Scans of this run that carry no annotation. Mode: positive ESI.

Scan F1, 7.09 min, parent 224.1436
(91.0554 m/z, 64) (93.0693 m/z, 51)
(93.0791 m/z, 17) (103.0537 m/z, 11)
(120.0581 m/z, 13) (121.0651 m/z, 25)
(121.0867 m/z, 12) (163.0400 m/z, 11)
(165.0532 m/z, 100) (165.0726 m/z, 16)

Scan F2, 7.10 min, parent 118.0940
(88.0404 m/z, 17) (89.0602 m/z, 10)
(91.0533 m/z, 26) (105.0132 m/z, 31)
(115.9449 m/z, 17) (118.0954 m/z, 100)

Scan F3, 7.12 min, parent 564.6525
(110.0718 m/z, 53) (143.1200 m/z, 33)
(157.1331 m/z, 29) (198.0875 m/z, 100)
(207.1260 m/z, 28) (209.1037 m/z, 30)
(216.0961 m/z, 69) (235.1262 m/z, 36)
(301.1896 m/z, 70) (329.1805 m/z, 31)

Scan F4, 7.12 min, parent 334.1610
(118.0651 m/z, 10) (130.0506 m/z, 16)
(132.0781 m/z, 12) (143.0730 m/z, 10)
(146.0607 m/z, 23) (170.0647 m/z, 9)
(188.0689 m/z, 100) (189.0751 m/z, 19)
(205.0968 m/z, 20) (225.1068 m/z, 14)

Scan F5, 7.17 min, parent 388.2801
(89.0592 m/z, 27) (133.0854 m/z, 61)
(133.0973 m/z, 24) (133.0999 m/z, 18)
(177.1109 m/z, 36) (221.1432 m/z, 11)
(327.2005 m/z, 10) (371.2294 m/z, 100)
(372.2197 m/z, 9) (372.2388 m/z, 22)

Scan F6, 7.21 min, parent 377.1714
(110.0729 m/z, 9) (145.0761 m/z, 8)
(172.0873 m/z, 43) (198.0655 m/z, 19)
(200.0839 m/z, 8) (216.0765 m/z, 21)
(243.0867 m/z, 100) (243.1087 m/z, 7)
(244.0909 m/z, 12) (359.1337 m/z, 7)

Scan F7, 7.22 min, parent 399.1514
(118.0827 m/z, 63) (177.1126 m/z, 77)
(218.0657 m/z, 58) (257.1078 m/z, 89)
(279.1924 m/z, 65) (284.0555 m/z, 61)
(323.1876 m/z, 60) (348.2060 m/z, 74)
(364.1329 m/z, 71) (385.2097 m/z, 100)

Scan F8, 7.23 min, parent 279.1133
(136.9533 m/z, 54) (149.0227 m/z, 92)
(153.9573 m/z, 27) (176.9860 m/z, 87)
(177.9837 m/z, 24) (178.9781 m/z, 26)
(178.9953 m/z, 41) (179.0081 m/z, 26)
(201.0448 m/z, 31) (219.0545 m/z, 100)

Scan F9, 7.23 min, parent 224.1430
(79.0530 m/z, 14) (91.0554 m/z, 53)
(93.0693 m/z, 54) (93.0802 m/z, 20)
(93.0820 m/z, 14) (103.0545 m/z, 11)
(119.0490 m/z, 20) (121.0646 m/z, 26)
(165.0549 m/z, 100) (166.0624 m/z, 20)

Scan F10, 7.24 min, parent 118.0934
(73.0054 m/z, 30) (76.0461 m/z, 35)
(90.9569 m/z, 54) (91.0694 m/z, 73)
(99.0345 m/z, 87) (102.0522 m/z, 68)
(105.0414 m/z, 100)

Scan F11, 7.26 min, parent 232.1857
(105.0672 m/z, 7) (115.0546 m/z, 12)
(128.0604 m/z, 8) (129.0695 m/z, 12)
(155.0615 m/z, 6) (157.0635 m/z, 11)
(158.0715 m/z, 6) (173.0965 m/z, 100)
(173.1184 m/z, 11) (174.1010 m/z, 24)

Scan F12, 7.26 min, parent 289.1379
(129.0646 m/z, 34) (129.0755 m/z, 31)
(167.0725 m/z, 37) (168.0783 m/z, 100)
(170.0936 m/z, 57) (180.0799 m/z, 84)
(188.0751 m/z, 30) (216.1038 m/z, 86)
(272.0943 m/z, 38) (273.1277 m/z, 26)

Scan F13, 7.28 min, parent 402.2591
(92.0480 m/z, 17) (121.0775 m/z, 15)
(130.0512 m/z, 22) (137.0758 m/z, 32)
(203.0791 m/z, 15) (258.0804 m/z, 17)
(264.0986 m/z, 42) (266.1132 m/z, 100)
(284.1739 m/z, 19) (356.2015 m/z, 15)

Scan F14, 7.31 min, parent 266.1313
(84.0456 m/z, 57) (84.0520 m/z, 34)
(92.0488 m/z, 100) (130.0504 m/z, 45)
(136.0640 m/z, 48) (137.0658 m/z, 37)
(151.0595 m/z, 36) (175.0842 m/z, 98)
(187.0875 m/z, 34) (246.0852 m/z, 38)

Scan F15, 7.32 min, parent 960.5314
(221.0917 m/z, 58) (240.1186 m/z, 62)
(258.1279 m/z, 63) (331.1238 m/z, 100)
(343.1766 m/z, 74) (383.1923 m/z, 62)
(487.2447 m/z, 80) (515.2397 m/z, 70)
(684.2834 m/z, 60) (857.4306 m/z, 54)

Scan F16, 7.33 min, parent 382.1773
(94.0628 m/z, 45) (181.0774 m/z, 35)
(204.1166 m/z, 39) (207.0887 m/z, 69)
(225.1199 m/z, 35) (240.1152 m/z, 37)
(255.0961 m/z, 34) (256.1366 m/z, 96)
(257.0909 m/z, 100) (258.0989 m/z, 57)

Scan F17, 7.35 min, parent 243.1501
(84.0441 m/z, 97) (86.0967 m/z, 57)
(94.0621 m/z, 7) (130.0666 m/z, 6)
(132.1023 m/z, 100) (132.1230 m/z, 14)
(134.1077 m/z, 6) (177.9805 m/z, 7)
(197.1253 m/z, 40) (232.1222 m/z, 7)

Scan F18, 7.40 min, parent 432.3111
(89.0598 m/z, 25) (131.0739 m/z, 14)
(133.0857 m/z, 35) (177.1134 m/z, 49)
(177.1272 m/z, 14) (221.1405 m/z, 16)
(309.1911 m/z, 10) (371.2347 m/z, 14)
(415.2554 m/z, 100) (416.2503 m/z, 29)

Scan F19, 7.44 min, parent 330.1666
(94.0660 m/z, 27) (108.0417 m/z, 44)
(121.0396 m/z, 38) (123.0630 m/z, 25)
(135.0549 m/z, 27) (135.0707 m/z, 19)
(149.0691 m/z, 65) (180.0671 m/z, 32)
(226.0968 m/z, 100) (244.1113 m/z, 22)

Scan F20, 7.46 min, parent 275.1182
(156.0696 m/z, 27) (176.9850 m/z, 100)
(177.9771 m/z, 64) (194.9973 m/z, 34)
(202.0933 m/z, 22) (202.9974 m/z, 42)
(203.0258 m/z, 25) (204.0763 m/z, 22)
(217.1263 m/z, 24) (223.9874 m/z, 25)

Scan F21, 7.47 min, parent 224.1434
(77.0405 m/z, 10) (81.0344 m/z, 10)
(91.0536 m/z, 42) (92.0608 m/z, 11)
(93.0694 m/z, 59) (94.0707 m/z, 11)
(121.0649 m/z, 51) (165.0536 m/z, 100)
(165.0831 m/z, 8) (166.0579 m/z, 18)

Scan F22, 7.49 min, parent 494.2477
(151.1134 m/z, 43) (162.0114 m/z, 52)
(169.1210 m/z, 55) (245.1217 m/z, 100)
(348.1455 m/z, 61) (348.1601 m/z, 55)
(365.1754 m/z, 88) (366.1730 m/z, 48)
(366.1862 m/z, 44) (419.1785 m/z, 56)

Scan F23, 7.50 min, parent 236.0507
(97.0073 m/z, 40) (117.0738 m/z, 38)
(121.1061 m/z, 21) (125.0031 m/z, 100)
(148.9917 m/z, 40) (153.9567 m/z, 35)
(161.0679 m/z, 21) (165.1009 m/z, 42)
(166.9767 m/z, 20) (193.0295 m/z, 29)

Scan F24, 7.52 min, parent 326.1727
(116.0488 m/z, 29) (136.0720 m/z, 36)
(152.0737 m/z, 47) (163.1104 m/z, 29)
(180.0826 m/z, 100) (210.9296 m/z, 33)
(211.0631 m/z, 29) (219.1136 m/z, 30)
(236.0711 m/z, 30) (285.7039 m/z, 35)

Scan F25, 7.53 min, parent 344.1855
(91.0515 m/z, 14) (167.0712 m/z, 54)
(168.0817 m/z, 100) (180.0825 m/z, 42)
(181.0807 m/z, 22) (197.1070 m/z, 31)
(201.0978 m/z, 13) (261.8974 m/z, 17)
(301.2431 m/z, 21) (326.1475 m/z, 44)

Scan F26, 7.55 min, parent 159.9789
(70.0550 m/z, 15) (84.9595 m/z, 82)
(85.9472 m/z, 21) (118.9410 m/z, 51)
(119.0963 m/z, 31) (120.0454 m/z, 100)
(130.0282 m/z, 41) (133.0762 m/z, 64)
(147.9899 m/z, 51) (148.9897 m/z, 49)

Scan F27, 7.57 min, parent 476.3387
(89.0598 m/z, 12) (133.0857 m/z, 16)
(177.1164 m/z, 25) (221.1391 m/z, 11)
(404.1975 m/z, 8) (434.3183 m/z, 10)
(459.2526 m/z, 14) (459.2800 m/z, 100)
(459.3372 m/z, 8) (460.2852 m/z, 20)

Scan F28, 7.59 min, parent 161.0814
(92.0508 m/z, 51) (114.0456 m/z, 39)
(116.9758 m/z, 22) (117.0569 m/z, 39)
(118.9643 m/z, 32) (125.0220 m/z, 44)
(146.0872 m/z, 56) (150.0117 m/z, 51)
(159.0692 m/z, 39) (161.0780 m/z, 100)

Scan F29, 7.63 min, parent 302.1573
(113.0625 m/z, 91) (121.0758 m/z, 87)
(180.0783 m/z, 99) (187.0936 m/z, 56)
(198.1256 m/z, 100) (212.0973 m/z, 73)
(230.0650 m/z, 61) (257.1811 m/z, 58)
(267.1122 m/z, 70) (280.1755 m/z, 48)

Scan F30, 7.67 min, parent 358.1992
(91.0546 m/z, 69) (121.0764 m/z, 26)
(182.0945 m/z, 22) (194.0980 m/z, 11)
(211.1234 m/z, 32) (212.1073 m/z, 62)
(213.1117 m/z, 16) (232.1086 m/z, 13)
(340.1676 m/z, 100) (341.1737 m/z, 16)

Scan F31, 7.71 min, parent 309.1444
(89.0602 m/z, 33) (91.0540 m/z, 43)
(130.0662 m/z, 58) (132.0448 m/z, 37)
(145.0585 m/z, 37) (146.0560 m/z, 37)
(151.0974 m/z, 28) (158.0597 m/z, 100)
(164.0744 m/z, 30) (240.9792 m/z, 30)

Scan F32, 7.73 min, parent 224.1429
(79.0570 m/z, 17) (91.0531 m/z, 46)
(91.0621 m/z, 6) (92.0566 m/z, 8)
(93.0705 m/z, 46) (119.0478 m/z, 8)
(121.0641 m/z, 27) (121.0892 m/z, 7)
(163.0740 m/z, 8) (165.0536 m/z, 100)

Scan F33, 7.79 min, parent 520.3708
(89.0614 m/z, 36) (120.0806 m/z, 25)
(129.0681 m/z, 28) (171.1046 m/z, 23)
(337.1533 m/z, 25) (384.1714 m/z, 38)
(395.0856 m/z, 38) (457.9256 m/z, 24)
(503.2986 m/z, 100) (503.3164 m/z, 66)

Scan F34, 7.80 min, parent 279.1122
(120.0810 m/z, 47) (121.0294 m/z, 33)
(136.9511 m/z, 16) (148.9907 m/z, 22)
(149.0227 m/z, 89) (176.9838 m/z, 100)
(183.0395 m/z, 18) (201.0435 m/z, 21)
(203.0018 m/z, 15) (219.0574 m/z, 49)

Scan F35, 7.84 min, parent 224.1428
(89.0400 m/z, 7) (91.0552 m/z, 68)
(92.0585 m/z, 12) (93.0690 m/z, 36)
(108.0547 m/z, 7) (120.0591 m/z, 11)
(121.0667 m/z, 19) (141.0906 m/z, 7)
(165.0535 m/z, 100) (166.0562 m/z, 7)

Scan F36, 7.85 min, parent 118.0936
(98.0074 m/z, 38) (99.0010 m/z, 10)
(105.0402 m/z, 100)

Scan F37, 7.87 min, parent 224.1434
(79.0555 m/z, 11) (91.0517 m/z, 41)
(93.0693 m/z, 52) (118.0397 m/z, 13)
(119.0468 m/z, 31) (120.0549 m/z, 10)
(121.0652 m/z, 53) (165.0560 m/z, 100)
(166.0591 m/z, 10) (222.1185 m/z, 10)

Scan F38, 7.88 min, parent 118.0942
(72.0043 m/z, 21) (95.9511 m/z, 24)
(100.9433 m/z, 100) (101.9394 m/z, 100)
(102.0600 m/z, 72)

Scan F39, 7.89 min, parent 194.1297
(105.0698 m/z, 22) (107.0519 m/z, 37)
(107.0672 m/z, 9) (108.0563 m/z, 15)
(133.0635 m/z, 19) (135.0435 m/z, 100)
(136.0813 m/z, 14) (138.0679 m/z, 9)
(192.1347 m/z, 15) (194.1279 m/z, 9)

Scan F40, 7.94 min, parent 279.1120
(121.0352 m/z, 27) (149.0238 m/z, 100)
(176.9823 m/z, 39) (179.0049 m/z, 27)
(196.0038 m/z, 21) (201.0471 m/z, 26)
(205.0175 m/z, 27) (219.0572 m/z, 45)
(236.0330 m/z, 22) (279.1115 m/z, 35)

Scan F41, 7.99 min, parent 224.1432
(91.0536 m/z, 94) (92.0600 m/z, 14)
(93.0699 m/z, 35) (94.0754 m/z, 11)
(102.0491 m/z, 7) (103.0564 m/z, 16)
(121.0646 m/z, 56) (149.0263 m/z, 11)
(165.0535 m/z, 100) (166.0580 m/z, 11)

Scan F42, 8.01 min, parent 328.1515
(99.0025 m/z, 27) (108.0420 m/z, 28)
(120.0791 m/z, 33) (135.0452 m/z, 51)
(159.0615 m/z, 24) (200.0872 m/z, 57)
(203.1283 m/z, 26) (212.0873 m/z, 28)
(237.1496 m/z, 25) (242.0914 m/z, 100)

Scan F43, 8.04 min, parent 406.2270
(106.0690 m/z, 69) (120.0835 m/z, 68)
(130.0636 m/z, 58) (144.0840 m/z, 93)
(149.0594 m/z, 64) (149.0740 m/z, 69)
(214.1245 m/z, 89) (242.1214 m/z, 75)
(259.1439 m/z, 100) (260.1539 m/z, 57)

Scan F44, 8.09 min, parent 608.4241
(129.1046 m/z, 21) (133.0935 m/z, 36)
(239.1008 m/z, 19) (245.0863 m/z, 19)
(283.1635 m/z, 21) (352.2615 m/z, 19)
(443.1811 m/z, 20) (537.0972 m/z, 19)
(591.3620 m/z, 100) (592.3710 m/z, 33)

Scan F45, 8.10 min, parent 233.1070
(130.0421 m/z, 65) (130.9795 m/z, 70)
(142.0512 m/z, 100) (145.1101 m/z, 61)
(186.0929 m/z, 65) (190.1240 m/z, 65)
(192.9715 m/z, 63) (193.0236 m/z, 96)
(214.1075 m/z, 78) (217.1985 m/z, 70)

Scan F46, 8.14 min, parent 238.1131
(93.0567 m/z, 40) (105.0409 m/z, 49)
(167.0737 m/z, 31) (176.9874 m/z, 39)
(177.0901 m/z, 41) (181.0756 m/z, 37)
(192.0751 m/z, 36) (208.0868 m/z, 33)
(210.1045 m/z, 100) (212.1052 m/z, 30)

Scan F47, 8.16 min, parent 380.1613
(92.0521 m/z, 36) (120.0430 m/z, 37)
(121.0567 m/z, 29) (167.0733 m/z, 44)
(168.0799 m/z, 27) (194.0830 m/z, 23)
(210.1005 m/z, 21) (223.0853 m/z, 29)
(238.0981 m/z, 100) (255.0761 m/z, 86)

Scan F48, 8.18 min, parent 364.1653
(120.0404 m/z, 15) (121.0497 m/z, 16)
(121.0589 m/z, 16) (167.0755 m/z, 32)
(177.0536 m/z, 16) (193.0736 m/z, 15)
(238.0944 m/z, 19) (249.0838 m/z, 14)
(255.0800 m/z, 100) (255.0979 m/z, 24)

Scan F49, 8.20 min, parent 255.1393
(92.0489 m/z, 100) (106.9928 m/z, 45)
(120.0424 m/z, 69) (134.0333 m/z, 48)
(166.0523 m/z, 43) (175.0721 m/z, 74)
(224.0938 m/z, 48) (226.9664 m/z, 43)
(235.1640 m/z, 45) (253.1086 m/z, 64)

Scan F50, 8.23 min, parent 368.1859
(153.0661 m/z, 16) (167.0853 m/z, 23)
(193.0871 m/z, 14) (194.1008 m/z, 31)
(222.0920 m/z, 100) (222.1072 m/z, 15)
(223.0963 m/z, 21) (238.0934 m/z, 12)
(315.2152 m/z, 12) (324.2171 m/z, 17)

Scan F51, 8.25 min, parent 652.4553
(89.0602 m/z, 58) (121.0765 m/z, 64)
(133.0932 m/z, 90) (157.1290 m/z, 52)
(197.1018 m/z, 52) (293.8629 m/z, 61)
(565.0496 m/z, 53) (582.0269 m/z, 53)
(635.3925 m/z, 100) (645.9899 m/z, 66)

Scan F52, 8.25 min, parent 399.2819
(92.0486 m/z, 14) (118.0851 m/z, 15)
(121.0522 m/z, 15) (184.0752 m/z, 100)
(201.0870 m/z, 13) (202.0915 m/z, 13)
(266.1150 m/z, 21) (368.2092 m/z, 27)
(368.7077 m/z, 16) (377.2169 m/z, 45)

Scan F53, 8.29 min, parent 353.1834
(84.0392 m/z, 25) (91.0543 m/z, 100)
(162.0594 m/z, 18) (199.1247 m/z, 17)
(210.0926 m/z, 48) (227.1187 m/z, 20)
(234.1019 m/z, 42) (252.1137 m/z, 45)
(275.0133 m/z, 16) (292.1424 m/z, 25)

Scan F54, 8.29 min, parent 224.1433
(91.0552 m/z, 42) (92.0640 m/z, 11)
(93.0700 m/z, 73) (94.0412 m/z, 9)
(103.0560 m/z, 11) (119.0501 m/z, 27)
(121.0661 m/z, 39) (163.0434 m/z, 9)
(165.0551 m/z, 100) (166.0547 m/z, 20)

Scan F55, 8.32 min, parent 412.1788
(165.0680 m/z, 37) (167.0840 m/z, 49)
(193.0890 m/z, 90) (194.0946 m/z, 82)
(220.0771 m/z, 73) (222.0903 m/z, 100)
(223.0955 m/z, 37) (265.0986 m/z, 31)
(266.0847 m/z, 44) (283.1106 m/z, 31)

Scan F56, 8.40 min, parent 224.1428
(79.0563 m/z, 19) (90.0447 m/z, 12)
(91.0543 m/z, 31) (92.0545 m/z, 13)
(93.0703 m/z, 82) (119.0487 m/z, 23)
(119.0579 m/z, 8) (121.0559 m/z, 9)
(121.0657 m/z, 19) (165.0545 m/z, 100)

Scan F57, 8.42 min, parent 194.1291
(105.0692 m/z, 39) (107.0507 m/z, 39)
(108.0531 m/z, 7) (133.0643 m/z, 25)
(135.0448 m/z, 100) (138.0637 m/z, 22)
(172.8491 m/z, 7) (176.0701 m/z, 13)
(180.8944 m/z, 7) (192.1377 m/z, 9)

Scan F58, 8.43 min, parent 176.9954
(97.0051 m/z, 24) (104.0756 m/z, 26)
(117.9380 m/z, 22) (127.0051 m/z, 31)
(135.9452 m/z, 24) (137.0387 m/z, 100)
(148.9935 m/z, 18) (149.9892 m/z, 21)
(154.9624 m/z, 26) (166.0444 m/z, 27)

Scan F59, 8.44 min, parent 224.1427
(79.0549 m/z, 16) (91.0536 m/z, 43)
(93.0693 m/z, 73) (94.0720 m/z, 10)
(119.0516 m/z, 23) (121.0673 m/z, 40)
(165.0544 m/z, 100) (165.0704 m/z, 17)
(166.0562 m/z, 14) (177.9561 m/z, 14)

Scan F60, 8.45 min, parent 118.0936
(70.9380 m/z, 19) (88.9317 m/z, 84)
(91.0518 m/z, 69) (92.0552 m/z, 72)
(102.0429 m/z, 34) (116.0603 m/z, 100)

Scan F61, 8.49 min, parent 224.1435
(91.0557 m/z, 43) (93.0688 m/z, 69)
(93.0788 m/z, 11) (102.0437 m/z, 12)
(103.0534 m/z, 17) (119.0492 m/z, 30)
(121.0656 m/z, 61) (165.0552 m/z, 100)
(165.0677 m/z, 13) (166.0573 m/z, 29)

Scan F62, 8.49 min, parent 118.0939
(73.0172 m/z, 11) (105.0385 m/z, 100)
(111.9837 m/z, 38)

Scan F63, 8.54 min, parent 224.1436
(91.0545 m/z, 92) (92.0578 m/z, 22)
(93.0697 m/z, 70) (93.0774 m/z, 14)
(120.0543 m/z, 13) (121.0658 m/z, 50)
(149.0228 m/z, 14) (165.0547 m/z, 100)
(165.0739 m/z, 13) (166.0568 m/z, 32)

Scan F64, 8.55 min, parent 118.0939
(95.0266 m/z, 100) (104.9677 m/z, 40)
(105.0399 m/z, 90) (106.0953 m/z, 47)
(113.8446 m/z, 30)

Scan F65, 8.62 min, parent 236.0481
(121.0945 m/z, 34) (125.0033 m/z, 46)
(152.9982 m/z, 29) (154.9668 m/z, 40)
(158.1149 m/z, 23) (162.0622 m/z, 26)
(173.0263 m/z, 23) (175.0113 m/z, 32)
(176.9825 m/z, 100) (204.9980 m/z, 25)

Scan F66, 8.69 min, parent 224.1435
(79.0568 m/z, 11) (91.0542 m/z, 42)
(92.0581 m/z, 11) (93.0707 m/z, 84)
(119.0471 m/z, 16) (119.0505 m/z, 20)
(119.0531 m/z, 11) (121.0649 m/z, 19)
(135.0509 m/z, 13) (165.0548 m/z, 100)

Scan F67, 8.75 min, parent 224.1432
(79.0549 m/z, 19) (91.0552 m/z, 97)
(93.0704 m/z, 97) (94.0732 m/z, 18)
(95.0512 m/z, 29) (119.0526 m/z, 22)
(121.0644 m/z, 100) (157.9841 m/z, 12)
(165.0540 m/z, 71) (184.9883 m/z, 18)

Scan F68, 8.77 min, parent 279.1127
(121.0266 m/z, 23) (149.0238 m/z, 100)
(153.9542 m/z, 79) (176.9846 m/z, 86)
(178.9970 m/z, 19) (201.0428 m/z, 27)
(201.0464 m/z, 20) (219.0558 m/z, 68)
(236.0346 m/z, 16) (238.0503 m/z, 22)

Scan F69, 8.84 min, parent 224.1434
(91.0536 m/z, 50) (93.0695 m/z, 33)
(103.0543 m/z, 18) (104.0569 m/z, 6)
(118.0644 m/z, 6) (121.0634 m/z, 24)
(122.0750 m/z, 7) (145.0636 m/z, 9)
(165.0548 m/z, 100) (166.0611 m/z, 10)

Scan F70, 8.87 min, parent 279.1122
(136.9519 m/z, 34) (149.0214 m/z, 100)
(153.9608 m/z, 29) (163.9767 m/z, 17)
(176.9858 m/z, 55) (183.0435 m/z, 16)
(197.0062 m/z, 18) (201.0470 m/z, 38)
(203.0013 m/z, 16) (219.0579 m/z, 68)

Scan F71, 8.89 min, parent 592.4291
(89.0592 m/z, 12) (118.0877 m/z, 4)
(203.1327 m/z, 5) (213.0917 m/z, 5)
(326.8113 m/z, 5) (494.0433 m/z, 4)
(512.2892 m/z, 5) (575.3668 m/z, 100)
(575.3992 m/z, 6) (576.3661 m/z, 22)

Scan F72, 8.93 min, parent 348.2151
(91.0565 m/z, 34) (118.0672 m/z, 40)
(130.0623 m/z, 22) (130.0665 m/z, 20)
(132.0785 m/z, 24) (144.0812 m/z, 30)
(146.0600 m/z, 37) (174.1277 m/z, 28)
(202.1233 m/z, 100) (203.1270 m/z, 53)

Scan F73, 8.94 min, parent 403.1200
(179.0471 m/z, 34) (184.0707 m/z, 19)
(204.0377 m/z, 15) (206.0602 m/z, 19)
(296.0856 m/z, 18) (314.1048 m/z, 23)
(341.0909 m/z, 17) (345.0813 m/z, 22)
(385.0841 m/z, 100) (386.0818 m/z, 17)

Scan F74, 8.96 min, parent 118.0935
(71.0489 m/z, 57) (84.0041 m/z, 52)
(99.0376 m/z, 86) (105.0571 m/z, 76)
(108.9221 m/z, 100)

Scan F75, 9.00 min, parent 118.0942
(91.0723 m/z, 43) (92.0376 m/z, 11)
(103.0537 m/z, 31) (105.0477 m/z, 37)
(113.9639 m/z, 31) (114.0096 m/z, 14)
(118.0977 m/z, 100)

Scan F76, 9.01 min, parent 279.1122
(130.0811 m/z, 17) (148.9888 m/z, 37)
(149.0240 m/z, 100) (153.9598 m/z, 19)
(154.0767 m/z, 20) (176.9843 m/z, 40)
(176.9965 m/z, 17) (194.9959 m/z, 46)
(219.0524 m/z, 83) (219.0876 m/z, 20)

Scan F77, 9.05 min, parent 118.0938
(72.0264 m/z, 20) (98.9827 m/z, 100)
(99.1244 m/z, 90) (114.1372 m/z, 37)

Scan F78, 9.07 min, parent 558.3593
(143.0279 m/z, 38) (168.0602 m/z, 11)
(169.0674 m/z, 11) (183.0803 m/z, 11)
(201.0936 m/z, 49) (496.3170 m/z, 47)
(498.3205 m/z, 11) (514.3350 m/z, 100)
(515.3352 m/z, 28) (516.3273 m/z, 13)

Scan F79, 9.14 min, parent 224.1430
(79.0545 m/z, 13) (91.0541 m/z, 82)
(93.0691 m/z, 65) (93.0892 m/z, 8)
(119.0498 m/z, 19) (121.0649 m/z, 36)
(163.0367 m/z, 12) (165.0548 m/z, 100)
(166.9332 m/z, 8) (206.0822 m/z, 8)

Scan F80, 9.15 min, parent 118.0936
(85.8692 m/z, 13) (89.0414 m/z, 61)
(93.0685 m/z, 33) (98.0286 m/z, 15)
(98.1256 m/z, 17) (101.9502 m/z, 43)
(105.0399 m/z, 76) (112.0728 m/z, 11)
(118.0952 m/z, 100)

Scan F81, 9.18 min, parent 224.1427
(91.0532 m/z, 23) (91.0629 m/z, 13)
(92.0523 m/z, 6) (93.0698 m/z, 78)
(107.0514 m/z, 6) (121.0663 m/z, 31)
(163.0404 m/z, 7) (163.0791 m/z, 7)
(165.0580 m/z, 100) (166.0602 m/z, 28)

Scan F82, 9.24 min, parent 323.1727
(131.0579 m/z, 16) (215.0336 m/z, 6)
(234.0962 m/z, 14) (236.1228 m/z, 9)
(238.1595 m/z, 7) (242.1521 m/z, 6)
(269.0195 m/z, 7) (306.1212 m/z, 100)
(307.1210 m/z, 8) (307.1350 m/z, 12)

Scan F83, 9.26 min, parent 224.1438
(91.0534 m/z, 65) (92.0622 m/z, 13)
(93.0702 m/z, 60) (94.0740 m/z, 14)
(103.0506 m/z, 14) (117.0701 m/z, 10)
(119.0495 m/z, 12) (121.0655 m/z, 32)
(165.0562 m/z, 100) (166.0577 m/z, 30)

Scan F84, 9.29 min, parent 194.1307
(105.0687 m/z, 36) (106.0728 m/z, 13)
(107.0488 m/z, 44) (133.0641 m/z, 25)
(134.0634 m/z, 18) (135.0453 m/z, 100)
(135.0791 m/z, 11) (136.0476 m/z, 20)
(160.0487 m/z, 14) (192.1366 m/z, 11)

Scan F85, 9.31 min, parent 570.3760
(184.0744 m/z, 100) (229.1386 m/z, 8)
(294.2086 m/z, 9) (349.1408 m/z, 8)
(351.2553 m/z, 13) (413.2252 m/z, 10)
(431.2154 m/z, 10) (436.1763 m/z, 15)
(518.2523 m/z, 10) (536.2629 m/z, 11)

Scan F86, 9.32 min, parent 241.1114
(84.9630 m/z, 31) (92.0488 m/z, 76)
(105.0289 m/z, 25) (115.9762 m/z, 22)
(120.0451 m/z, 90) (147.9955 m/z, 25)
(179.0256 m/z, 22) (196.1336 m/z, 100)
(219.0479 m/z, 22) (223.0861 m/z, 39)

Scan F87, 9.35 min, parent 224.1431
(77.0375 m/z, 10) (91.0529 m/z, 48)
(93.0699 m/z, 54) (95.0505 m/z, 10)
(103.0576 m/z, 12) (119.0522 m/z, 8)
(121.0665 m/z, 69) (164.0404 m/z, 10)
(165.0546 m/z, 100) (165.0834 m/z, 9)

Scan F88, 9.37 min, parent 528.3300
(229.1428 m/z, 60) (309.1075 m/z, 56)
(351.2600 m/z, 51) (369.2675 m/z, 44)
(370.1635 m/z, 77) (392.1789 m/z, 40)
(410.1945 m/z, 100) (449.2289 m/z, 44)
(474.2666 m/z, 55) (492.2691 m/z, 79)

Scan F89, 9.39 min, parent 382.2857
(143.0722 m/z, 50) (224.1867 m/z, 65)
(237.9517 m/z, 58) (262.0648 m/z, 51)
(268.0136 m/z, 55) (280.1678 m/z, 51)
(290.2063 m/z, 100) (290.2147 m/z, 92)
(304.8863 m/z, 51) (316.1617 m/z, 58)

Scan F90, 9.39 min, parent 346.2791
(110.0241 m/z, 73) (110.0690 m/z, 91)
(152.1190 m/z, 84) (195.0504 m/z, 100)
(208.8781 m/z, 86) (209.1857 m/z, 82)
(212.0494 m/z, 75) (215.8987 m/z, 80)
(273.8821 m/z, 84) (293.2019 m/z, 91)

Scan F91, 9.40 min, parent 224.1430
(79.0541 m/z, 9) (91.0537 m/z, 57)
(93.0694 m/z, 85) (102.0461 m/z, 13)
(119.0489 m/z, 26) (121.0649 m/z, 43)
(121.0774 m/z, 10) (122.0691 m/z, 12)
(163.0381 m/z, 14) (165.0552 m/z, 100)

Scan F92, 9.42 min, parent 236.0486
(105.0697 m/z, 28) (107.0149 m/z, 32)
(125.0024 m/z, 100) (155.1187 m/z, 38)
(159.0634 m/z, 31) (166.9846 m/z, 28)
(177.0321 m/z, 32) (179.1035 m/z, 34)
(189.0701 m/z, 28) (196.0029 m/z, 34)

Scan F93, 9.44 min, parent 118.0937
(81.9432 m/z, 93) (106.9437 m/z, 83)
(108.0356 m/z, 100) (111.1397 m/z, 20)

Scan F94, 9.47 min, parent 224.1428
(90.0467 m/z, 7) (91.0563 m/z, 48)
(93.0712 m/z, 45) (95.0482 m/z, 9)
(119.0495 m/z, 10) (120.0563 m/z, 16)
(121.0645 m/z, 46) (122.0373 m/z, 9)
(161.0562 m/z, 7) (165.0529 m/z, 100)

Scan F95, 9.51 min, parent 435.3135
(123.0534 m/z, 100) (123.0749 m/z, 23)
(126.1010 m/z, 14) (130.1346 m/z, 13)
(227.9176 m/z, 13) (252.0636 m/z, 13)
(277.2168 m/z, 21) (315.9440 m/z, 13)
(348.9436 m/z, 15) (406.1449 m/z, 16)

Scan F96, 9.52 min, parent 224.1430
(77.0370 m/z, 26) (89.9378 m/z, 8)
(91.0538 m/z, 42) (93.0692 m/z, 61)
(103.0558 m/z, 9) (121.0641 m/z, 40)
(121.0731 m/z, 16) (165.0553 m/z, 100)
(166.0602 m/z, 27) (193.9679 m/z, 8)

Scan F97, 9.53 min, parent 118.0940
(70.0498 m/z, 16) (74.9435 m/z, 62)
(90.9496 m/z, 38) (102.0537 m/z, 100)
(110.0177 m/z, 73) (115.9795 m/z, 49)

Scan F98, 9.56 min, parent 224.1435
(91.0536 m/z, 53) (92.0529 m/z, 16)
(93.0699 m/z, 47) (107.0493 m/z, 10)
(119.0543 m/z, 13) (121.0656 m/z, 39)
(157.0004 m/z, 8) (165.0531 m/z, 100)
(165.0880 m/z, 11) (166.0568 m/z, 14)

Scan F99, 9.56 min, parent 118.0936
(70.8812 m/z, 12) (74.9925 m/z, 13)
(88.9346 m/z, 52) (113.9606 m/z, 100)
(114.0423 m/z, 79)

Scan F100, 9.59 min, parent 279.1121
(136.9528 m/z, 19) (149.0229 m/z, 100)
(149.0381 m/z, 29) (153.9557 m/z, 21)
(176.9842 m/z, 47) (178.9969 m/z, 26)
(184.0930 m/z, 25) (203.0020 m/z, 21)
(219.0544 m/z, 38) (279.1147 m/z, 29)

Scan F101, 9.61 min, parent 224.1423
(91.0559 m/z, 35) (91.0694 m/z, 8)
(92.0551 m/z, 10) (93.0718 m/z, 48)
(121.0650 m/z, 23) (122.0684 m/z, 17)
(128.9846 m/z, 6) (165.0550 m/z, 100)
(166.0590 m/z, 10) (167.9672 m/z, 5)

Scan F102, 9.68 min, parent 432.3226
(128.0665 m/z, 100) (148.0681 m/z, 37)
(175.1328 m/z, 31) (241.9949 m/z, 33)
(293.2137 m/z, 49) (301.1027 m/z, 41)
(305.1991 m/z, 34) (318.1921 m/z, 99)
(339.9792 m/z, 44) (365.8654 m/z, 32)

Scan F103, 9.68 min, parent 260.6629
(118.9409 m/z, 26) (141.9720 m/z, 17)
(148.9842 m/z, 25) (153.9535 m/z, 22)
(157.9740 m/z, 23) (159.9682 m/z, 46)
(176.9831 m/z, 100) (177.9828 m/z, 22)
(185.9865 m/z, 18) (188.9690 m/z, 18)

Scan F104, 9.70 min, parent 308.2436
(94.0673 m/z, 29) (122.0623 m/z, 91)
(136.0777 m/z, 44) (137.0792 m/z, 36)
(150.0912 m/z, 32) (179.1301 m/z, 45)
(187.9855 m/z, 19) (189.1185 m/z, 20)
(290.1290 m/z, 24) (290.2095 m/z, 100)

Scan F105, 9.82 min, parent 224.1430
(77.0388 m/z, 17) (79.0533 m/z, 13)
(91.0540 m/z, 57) (93.0689 m/z, 56)
(112.0890 m/z, 7) (120.9915 m/z, 7)
(121.0652 m/z, 40) (146.0705 m/z, 7)
(163.0407 m/z, 15) (165.0547 m/z, 100)

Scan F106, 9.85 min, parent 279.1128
(121.0277 m/z, 17) (136.9541 m/z, 26)
(149.0219 m/z, 91) (153.9581 m/z, 32)
(171.0367 m/z, 30) (176.9863 m/z, 100)
(179.0007 m/z, 36) (201.0469 m/z, 47)
(202.9991 m/z, 16) (219.0561 m/z, 89)

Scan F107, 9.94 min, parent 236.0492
(97.0096 m/z, 22) (106.9959 m/z, 18)
(152.9774 m/z, 18) (152.9963 m/z, 20)
(154.0167 m/z, 21) (176.9844 m/z, 100)
(184.9981 m/z, 22) (192.0793 m/z, 19)
(215.9819 m/z, 19) (224.9919 m/z, 19)

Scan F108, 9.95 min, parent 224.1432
(91.0543 m/z, 48) (93.0703 m/z, 61)
(94.0756 m/z, 20) (121.0640 m/z, 30)
(121.0736 m/z, 24) (163.0517 m/z, 9)
(165.0549 m/z, 100) (166.0551 m/z, 23)
(218.9278 m/z, 9) (222.1107 m/z, 11)

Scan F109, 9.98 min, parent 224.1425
(79.0545 m/z, 22) (89.0414 m/z, 21)
(91.0537 m/z, 87) (92.0566 m/z, 20)
(93.0694 m/z, 93) (116.9697 m/z, 21)
(121.0639 m/z, 100) (121.0755 m/z, 26)
(165.0543 m/z, 93) (224.1456 m/z, 27)

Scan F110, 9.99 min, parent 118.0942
(90.0409 m/z, 42) (97.0504 m/z, 44)
(102.9495 m/z, 50) (105.0384 m/z, 100)
(106.9405 m/z, 35) (108.0388 m/z, 30)

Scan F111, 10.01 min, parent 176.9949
(90.0481 m/z, 28) (97.0051 m/z, 26)
(116.9923 m/z, 26) (118.0860 m/z, 29)
(124.9980 m/z, 27) (130.0979 m/z, 25)
(137.0407 m/z, 100) (153.9312 m/z, 25)
(153.9544 m/z, 34) (170.0229 m/z, 28)

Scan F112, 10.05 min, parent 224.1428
(77.0355 m/z, 17) (91.0540 m/z, 97)
(92.0582 m/z, 32) (93.0685 m/z, 100)
(121.0658 m/z, 65) (135.0453 m/z, 14)
(165.0557 m/z, 90) (165.0695 m/z, 30)
(166.0582 m/z, 16) (224.1435 m/z, 34)

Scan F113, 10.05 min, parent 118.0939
(76.9337 m/z, 43) (88.0447 m/z, 43)
(94.9416 m/z, 31) (97.0473 m/z, 61)
(102.9589 m/z, 34) (105.0334 m/z, 100)
(107.0339 m/z, 54) (111.9837 m/z, 42)
(113.9671 m/z, 28) (114.0439 m/z, 54)

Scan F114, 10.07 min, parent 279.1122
(149.0227 m/z, 96) (153.9556 m/z, 35)
(176.9838 m/z, 100) (177.0063 m/z, 20)
(177.9843 m/z, 32) (179.0002 m/z, 25)
(194.9969 m/z, 28) (201.0479 m/z, 35)
(219.0554 m/z, 54) (236.0344 m/z, 18)

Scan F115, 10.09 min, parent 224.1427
(79.0533 m/z, 10) (91.0556 m/z, 45)
(93.0702 m/z, 58) (94.0738 m/z, 9)
(102.0492 m/z, 10) (103.0572 m/z, 8)
(119.0493 m/z, 25) (121.0646 m/z, 49)
(165.0553 m/z, 100) (177.9560 m/z, 6)

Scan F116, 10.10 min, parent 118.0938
(72.9322 m/z, 56) (81.9404 m/z, 28)
(101.1187 m/z, 88) (105.0571 m/z, 100)
(114.0423 m/z, 47)

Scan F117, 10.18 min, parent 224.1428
(79.0576 m/z, 13) (91.0563 m/z, 35)
(93.0696 m/z, 56) (107.0482 m/z, 15)
(119.0518 m/z, 17) (121.0638 m/z, 67)
(165.0548 m/z, 100) (165.0759 m/z, 17)
(166.0569 m/z, 19) (224.1430 m/z, 23)

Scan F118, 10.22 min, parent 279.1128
(135.9434 m/z, 23) (149.0229 m/z, 100)
(153.9549 m/z, 26) (155.0826 m/z, 27)
(158.9734 m/z, 32) (176.9843 m/z, 84)
(178.9977 m/z, 43) (219.0589 m/z, 74)
(221.0539 m/z, 20) (279.1152 m/z, 31)
